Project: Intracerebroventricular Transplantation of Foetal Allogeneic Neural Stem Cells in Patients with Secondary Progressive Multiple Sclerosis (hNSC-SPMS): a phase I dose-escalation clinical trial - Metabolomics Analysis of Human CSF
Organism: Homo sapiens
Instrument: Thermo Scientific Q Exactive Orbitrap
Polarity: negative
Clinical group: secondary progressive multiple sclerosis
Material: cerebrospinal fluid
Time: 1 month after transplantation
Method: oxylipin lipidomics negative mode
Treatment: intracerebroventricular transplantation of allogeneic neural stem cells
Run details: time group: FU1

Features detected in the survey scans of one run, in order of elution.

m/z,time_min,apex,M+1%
213.8875,0.06,2.3e4,-
308.8644,0.06,2.3e4,-
187.8731,0.08,2.2e4,-
199.1084,0.08,2.4e4,-
156.0770,0.10,2.4e4,-
144.9225,0.11,2.6e4,-
571.1122,0.11,2.3e4,-
195.8105,0.12,2.7e4,-
215.0533,0.12,2.2e4,-
131.0355,0.13,7.9e4,-
145.0507,0.14,6.7e4,-
205.0980,0.14,2.4e4,-
238.1198,0.16,2.2e4,-
267.0726,0.17,2.4e4,-
217.9517,0.17,2.2e4,-
156.0770,0.18,2.3e4,-
273.9900,0.19,2.3e4,-
311.8527,0.20,2.8e4,-
156.9985,0.20,2.2e4,-
244.1204,0.20,2.2e4,-
223.1199,0.21,2.5e4,-
215.1286,0.22,2.4e4,-
230.1045,0.22,2.3e4,-
213.1131,0.22,2.3e4,-
232.1092,0.23,3.0e4,-
249.1358,0.24,2.9e4,-
660.0011,0.24,2.5e4,-
177.1028,0.24,2.4e4,-
195.8105,0.24,2.3e4,-
269.9950,0.24,2.3e4,-
561.0416,0.25,2.5e4,-
357.9244,0.25,2.5e4,-
114.0742,0.26,2.4e4,-
299.9794,0.26,2.4e4,-
208.9531,0.26,2.3e4,-
203.9723,0.27,2.8e4,-
138.9059,0.27,2.3e4,-
279.9710,0.27,2.3e4,-
661.9984,0.28,2.4e4,-
308.8645,0.28,2.3e4,-
243.1603,0.28,2.2e4,-
238.1197,0.29,2.2e4,-
199.1084,0.30,2.6e4,-
303.9383,0.30,2.4e4,-
100.9323,0.31,2.5e4,-
252.1356,0.32,2.7e4,-
243.1250,0.32,2.5e4,-
586.9821,0.32,2.3e4,-
215.1286,0.32,2.2e4,-
232.1202,0.33,2.4e4,-
156.9985,0.33,2.4e4,-
283.2647,0.34,2.2e4,-
252.9969,0.35,2.3e4,-
212.1039,0.35,3.1e4,-
260.1156,0.35,2.8e4,-
447.0645,0.35,2.6e4,-
259.9991,0.36,3.0e4,-
263.1154,0.36,2.5e4,-
101.0231,0.36,2.5e4,-
122.0712,0.36,2.2e4,-
104.0421,0.37,4.0e4,-
122.0237,0.37,3.0e4,-
108.0555,0.37,2.7e4,-
204.9659,0.37,2.6e4,-
215.0531,0.37,2.6e4,-
165.0186,0.37,2.5e4,-
137.0458,0.37,4.6e4,-
231.0886,0.37,3.7e4,-
242.1047,0.37,3.1e4,-
183.0669,0.37,3.0e4,-
181.0725,0.37,2.9e4,-
186.0667,0.37,2.7e4,-
195.0883,0.37,2.6e4,-
258.1000,0.37,2.2e4,-
207.0884,0.38,4.7e4,-
228.0890,0.38,4.2e4,-
208.0725,0.38,3.3e4,-
257.9584,0.38,2.8e4,-
308.8651,0.38,2.6e4,-
217.9516,0.38,2.5e4,-
129.0448,0.38,2.2e4,-
175.0618,0.39,1.5e5,-
133.0510,0.39,1.1e5,-
182.0565,0.39,3.5e4,-
227.0936,0.39,2.2e4,-
243.0999,0.39,2.2e4,-
219.9674,0.39,2.2e4,-
122.0348,0.39,3.0e5,-
136.0506,0.39,2.9e5,-
145.0512,0.39,1.7e5,-
121.0508,0.39,1.5e5,-
137.0346,0.39,1.4e5,-
118.0399,0.39,1.1e5,-
107.0431,0.39,9.4e4,-
113.0344,0.39,9.0e4,-
126.0298,0.39,7.5e4,-
123.0189,0.39,7.0e4,-
142.0401,0.39,4.4e4,-
135.0190,0.39,4.2e4,-
135.0666,0.39,3.0e4,-
167.0567,0.39,3.0e4,-
246.0998,0.39,2.8e4,-
237.0992,0.39,2.7e4,-
169.0862,0.39,2.2e4,-
163.0617,0.40,2.4e5,-
107.0351,0.40,1.4e5,-
110.0347,0.40,1.4e5,-
160.0508,0.40,1.2e5,-
140.0455,0.40,1.1e5,-
187.0620,0.40,9.7e4,-
149.0459,0.40,9.7e4,-
177.0775,0.40,9.4e4,-
146.0350,0.40,8.6e4,-
201.0777,0.40,7.4e4,-
202.0730,0.40,7.2e4,-
141.0296,0.40,7.0e4,-
150.0300,0.40,6.4e4,-
214.0732,0.40,4.9e4,-
203.0570,0.40,4.6e4,-
190.0729,0.40,4.4e4,-
120.0192,0.40,4.1e4,-
162.0301,0.40,3.9e4,-
188.0572,0.40,3.9e4,-
213.0778,0.40,3.6e4,-
129.0295,0.40,3.4e4,-
194.0566,0.40,3.2e4,-
180.0408,0.40,2.9e4,-
200.0574,0.40,2.6e4,-
160.0617,0.40,2.6e4,-
159.0304,0.40,2.5e4,-
135.0384,0.40,2.4e4,-
244.0841,0.40,2.4e4,-
152.0457,0.41,1.2e5,-
157.0512,0.41,1.1e5,-
158.0352,0.41,3.7e4,-
170.0564,0.41,2.7e4,-
206.0680,0.41,2.4e4,-
138.0298,0.41,6.4e4,-
191.0569,0.41,6.3e4,-
235.0835,0.41,2.3e4,-
137.0539,0.41,2.2e4,-
176.0570,0.41,2.2e4,-
164.0458,0.42,1.1e5,-
119.0239,0.42,1.0e5,-
193.0726,0.42,6.7e4,-
173.0462,0.42,6.5e4,-
163.0506,0.42,3.6e4,-
116.0341,0.42,3.5e4,-
153.0297,0.42,3.4e4,-
218.0681,0.42,2.7e4,-
169.0511,0.42,2.6e4,-
209.0676,0.42,2.6e4,-
240.0892,0.42,2.4e4,-
134.0349,0.43,2.8e5,-
166.0614,0.43,1.1e5,-
111.0188,0.43,1.0e5,-
178.0615,0.43,9.4e4,-
205.0727,0.43,6.5e4,-
216.0889,0.43,6.2e4,-
176.0459,0.43,6.0e4,-
186.0779,0.43,5.5e4,-
172.0621,0.43,5.1e4,-
190.0617,0.43,5.0e4,-
232.0839,0.43,4.1e4,-
230.1046,0.43,3.9e4,-
199.0621,0.43,3.7e4,-
204.0887,0.43,3.5e4,-
174.0772,0.43,2.8e4,-
221.0677,0.43,2.7e4,-
213.0882,0.43,2.7e4,-
138.9059,0.43,2.2e4,-
189.0776,0.43,1.1e5,-
149.0347,0.43,5.6e4,-
172.0510,0.43,4.1e4,-
196.0723,0.43,3.6e4,-
167.0456,0.43,3.0e4,-
220.0839,0.43,3.0e4,-
145.0399,0.43,2.2e4,-
219.0885,0.44,5.0e4,-
168.0406,0.44,3.3e4,-
196.0622,0.44,2.2e4,-
151.0616,0.45,4.5e4,-
198.0781,0.45,4.0e4,-
217.0728,0.45,3.7e4,-
204.0775,0.45,3.6e4,-
144.9225,0.45,2.9e4,-
234.0996,0.45,2.6e4,-
117.0447,0.45,2.6e4,-
122.0712,0.45,2.4e4,-
188.9325,0.45,2.3e4,-
155.0453,0.45,6.4e4,-
181.0613,0.45,2.7e4,-
135.0295,0.45,2.4e4,-
252.9971,0.45,2.4e4,-
263.1154,0.46,2.4e4,-
141.9116,0.47,2.3e4,-
215.0529,0.48,2.4e4,-
244.1204,0.48,2.4e4,-
226.0733,0.48,2.2e4,-
200.0573,0.48,2.2e4,-
147.0304,0.48,2.8e4,-
184.0621,0.48,2.7e4,-
283.2647,0.48,2.3e4,-
125.8977,0.49,2.4e4,-
227.0936,0.49,2.2e4,-
112.0504,0.50,2.9e4,-
141.0547,0.50,2.5e4,-
195.8104,0.50,2.3e4,-
187.0719,0.50,2.3e4,-
152.0708,0.50,2.2e4,-
251.1152,0.50,2.6e4,-
176.0922,0.50,2.5e4,-
249.1358,0.50,2.4e4,-
274.1315,0.51,2.5e4,-
222.1246,0.52,3.1e4,-
261.1358,0.52,2.6e4,-
234.1248,0.52,2.3e4,-
131.0431,0.52,2.2e4,-
265.8776,0.54,6.4e4,-
325.8890,0.54,4.5e4,-
421.8369,0.54,4.3e4,-
290.9344,0.54,1.0e5,-
200.9888,0.54,8.1e4,-
146.9696,0.54,7.6e4,-
278.9082,0.54,5.5e4,-
305.9274,0.54,4.4e4,-
260.9512,0.54,4.2e4,-
200.0047,0.54,3.9e4,-
192.9755,0.54,3.5e4,-
289.9234,0.54,3.2e4,-
219.0179,0.54,3.1e4,-
134.8936,0.54,2.4e4,-
402.9172,0.55,2.4e5,35
114.9874,0.55,2.2e5,14
164.9342,0.55,2.0e5,-
217.0202,0.55,1.8e5,-
120.9536,0.55,1.4e5,-
126.9876,0.55,1.1e5,-
316.9856,0.55,8.2e4,-
286.9577,0.55,6.9e4,-
313.9222,0.55,6.4e4,-
360.9418,0.55,6.1e4,-
243.0361,0.55,5.9e4,-
516.8977,0.55,5.6e4,-
359.9455,0.55,5.6e4,-
369.9604,0.55,4.4e4,-
280.9127,0.55,4.4e4,-
470.9047,0.55,4.1e4,-
187.0093,0.55,4.0e4,-
405.8644,0.55,3.8e4,-
422.8869,0.55,3.8e4,-
300.9728,0.55,3.8e4,-
230.9089,0.55,3.7e4,-
201.0251,0.55,3.6e4,-
297.8785,0.55,3.5e4,-
158.0715,0.55,3.4e4,-
259.1203,0.55,3.3e4,-
434.8676,0.55,3.2e4,-
175.9588,0.55,3.1e4,-
284.9957,0.55,2.5e5,26
389.8870,0.55,2.3e5,-
322.9418,0.55,2.3e5,30
384.9605,0.55,1.5e5,-
136.9391,0.55,1.3e5,-
307.9074,0.55,1.3e5,-
358.9448,0.55,1.3e5,-
361.8921,0.55,9.5e4,-
501.9216,0.55,8.7e4,-
472.9250,0.55,8.7e4,-
502.9184,0.55,8.6e4,-
234.9351,0.55,8.3e4,-
139.9830,0.55,8.0e4,-
256.9642,0.55,7.6e4,-
294.8802,0.55,7.5e4,-
314.9702,0.55,7.4e4,-
503.8678,0.55,6.7e4,-
529.0914,0.55,6.3e4,52
390.9171,0.55,6.0e4,-
289.9494,0.55,5.9e4,-
391.8839,0.55,5.8e4,-
421.8883,0.55,5.7e4,-
473.9263,0.55,5.6e4,-
458.8698,0.55,5.6e4,-
253.9645,0.55,5.4e4,-
474.9228,0.55,5.4e4,-
248.9191,0.55,5.1e4,-
498.9409,0.55,4.9e4,-
376.9106,0.55,4.8e4,-
308.9056,0.55,4.4e4,-
273.9111,0.55,4.4e4,-
175.9680,0.55,4.2e4,-
401.9509,0.55,3.8e4,-
185.0301,0.55,3.7e4,-
426.9192,0.55,3.7e4,-
212.0049,0.55,3.4e4,-
286.9754,0.55,3.1e4,-
236.1406,0.55,2.6e4,-
316.8944,0.55,2.6e4,-
193.1090,0.55,2.5e4,-
129.0033,0.56,2.1e5,15
276.9141,0.56,2.0e5,16
418.8898,0.56,1.6e5,30
231.9162,0.56,1.2e5,-
276.9543,0.56,1.1e5,-
255.9802,0.56,1.0e5,-
164.9437,0.56,9.9e4,-
216.9691,0.56,8.9e4,-
269.9597,0.56,8.0e4,-
278.9251,0.56,7.8e4,-
385.9619,0.56,7.4e4,-
247.9113,0.56,7.4e4,-
142.9826,0.56,6.2e4,-
184.9028,0.56,6.1e4,-
294.9466,0.56,5.9e4,-
173.0118,0.56,5.9e4,-
102.9875,0.56,5.8e4,-
247.0311,0.56,5.5e4,-
398.9761,0.56,5.3e4,-
263.9176,0.56,5.3e4,-
261.0469,0.56,4.5e4,-
331.0013,0.56,4.4e4,-
303.9387,0.56,4.0e4,-
416.9102,0.56,3.9e4,-
172.9934,0.56,3.9e4,-
219.8453,0.56,3.7e4,-
153.9988,0.56,3.7e4,-
127.9829,0.56,3.2e4,-
310.9863,0.56,3.2e4,-
267.8747,0.56,3.1e4,-
257.9775,0.56,3.1e4,-
203.0044,0.56,2.7e5,13
131.9834,0.56,2.7e5,-
155.9780,0.56,1.2e5,-
302.9299,0.56,1.1e5,-
208.9607,0.56,1.1e5,-
154.9828,0.56,6.9e4,-
143.0191,0.56,6.2e4,-
243.9800,0.56,5.9e4,-
216.9951,0.56,5.9e4,-
236.9327,0.56,4.8e4,-
122.9509,0.56,4.7e4,-
229.0204,0.56,4.7e4,-
275.0628,0.56,4.1e4,-
230.1509,0.56,3.7e4,-
279.9121,0.56,3.5e4,-
260.9192,0.56,3.4e4,-
232.9233,0.57,1.1e5,-
426.9323,0.57,9.1e4,-
457.8746,0.57,8.5e4,-
338.9674,0.57,7.8e4,-
380.9267,0.57,6.8e4,-
239.1148,0.57,4.8e4,-
428.9298,0.57,3.6e4,-
340.9467,0.58,2.7e5,25
343.8938,0.58,1.4e5,-
285.0079,0.58,9.7e4,-
232.9315,0.58,6.7e4,-
161.0825,0.58,3.6e4,-
411.8811,0.58,2.4e5,-
292.9745,0.58,2.1e5,-
242.9434,0.58,9.0e4,-
338.9796,0.58,8.2e4,-
306.9900,0.58,8.1e4,-
258.9159,0.59,2.3e5,-
680.8840,0.59,2.2e5,-
433.8754,0.59,1.7e5,-
462.8784,0.59,1.7e5,-
748.8709,0.59,1.7e5,-
297.9006,0.59,1.6e5,-
224.9990,0.59,1.6e5,-
501.8633,0.59,1.6e5,-
186.9287,0.59,1.6e5,-
406.9673,0.59,1.5e5,-
329.9018,0.59,1.3e5,-
396.8909,0.59,1.1e5,-
254.9263,0.59,1.0e5,-
378.9183,0.59,9.5e4,-
261.9143,0.59,9.3e4,-
360.9620,0.59,8.2e4,-
171.0015,0.59,8.0e4,-
428.9486,0.59,7.9e4,-
129.9746,0.59,7.7e4,-
420.9828,0.59,7.5e4,-
224.0315,0.59,7.1e4,-
328.9040,0.59,6.8e4,-
446.9054,0.59,6.2e4,-
155.9904,0.59,5.9e4,-
142.9951,0.59,5.9e4,-
464.8784,0.59,5.0e4,-
281.0732,0.59,4.8e4,-
229.0688,0.59,4.5e4,-
564.9377,0.59,3.1e5,-
496.9502,0.59,3.0e5,-
428.9617,0.59,2.8e5,-
397.8888,0.59,2.6e5,-
700.9129,0.59,2.2e5,-
213.0851,0.59,2.1e5,-
254.9168,0.59,1.8e5,-
598.8533,0.59,1.7e5,-
145.0972,0.59,1.7e5,-
